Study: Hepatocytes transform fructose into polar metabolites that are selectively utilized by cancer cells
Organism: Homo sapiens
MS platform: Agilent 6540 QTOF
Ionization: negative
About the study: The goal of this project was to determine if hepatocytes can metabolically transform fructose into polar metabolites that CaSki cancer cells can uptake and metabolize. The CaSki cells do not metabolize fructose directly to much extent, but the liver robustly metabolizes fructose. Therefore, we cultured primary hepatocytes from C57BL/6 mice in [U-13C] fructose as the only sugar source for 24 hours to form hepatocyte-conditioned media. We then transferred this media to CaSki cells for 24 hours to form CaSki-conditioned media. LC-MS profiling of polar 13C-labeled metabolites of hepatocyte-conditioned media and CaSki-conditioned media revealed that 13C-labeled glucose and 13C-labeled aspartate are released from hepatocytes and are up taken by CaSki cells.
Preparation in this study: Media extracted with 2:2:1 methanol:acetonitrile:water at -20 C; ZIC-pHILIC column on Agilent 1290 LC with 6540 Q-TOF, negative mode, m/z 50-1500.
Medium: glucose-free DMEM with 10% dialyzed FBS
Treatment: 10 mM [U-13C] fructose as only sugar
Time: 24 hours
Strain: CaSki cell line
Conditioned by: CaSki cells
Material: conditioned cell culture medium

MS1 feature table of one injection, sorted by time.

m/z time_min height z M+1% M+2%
115.003 4.44 8.6e2 - - -
196.048 4.44 6.1e2 - - -
200.107 4.44 5.9e2 - - -
123.989 4.44 5.8e2 - - -
244.928 4.46 9.3e2 - - -
121.033 4.46 6.2e2 - - -
320.846 4.48 1.3e3 - - -
324.981 4.48 1.3e3 - - -
428.843 4.48 9.8e2 - - -
338.974 4.48 8.8e2 - - -
184.933 4.49 1.2e3 - - -
227.206 4.49 1.1e3 - - -
544.968 4.49 9.6e2 - - -
388.976 4.49 8.8e2 - - -
644.964 4.49 8.0e2 - - -
339.202 4.49 7.4e2 - - -
894.952 4.49 7.0e2 - - -
158.995 4.49 6.1e2 - - -
779.537 4.49 5.7e2 - - -
594.970 4.51 9.3e2 - - -
131.187 4.51 8.3e2 - - -
683.617 4.51 7.9e2 1 67 -
205.870 4.51 7.8e2 - - -
241.219 4.51 6.7e2 - - -
461.903 4.51 5.8e2 - - -
186.057 4.53 1.3e3 - - -
294.182 4.53 1.2e3 - - -
281.254 4.53 1.1e3 - - -
994.945 4.53 1.0e3 - - -
280.989 4.53 9.9e2 - - -
215.068 4.53 9.3e2 - - -
101.988 4.53 8.5e2 - - -
392.824 4.53 6.9e2 - - -
328.908 4.53 6.6e2 - - -
299.255 4.53 5.9e2 - - -
285.270 4.53 5.4e2 - - -
167.854 4.54 1.5e3 - - -
230.990 4.54 1.2e3 - - -
129.049 4.54 1.0e3 - - -
238.115 4.54 8.3e2 - - -
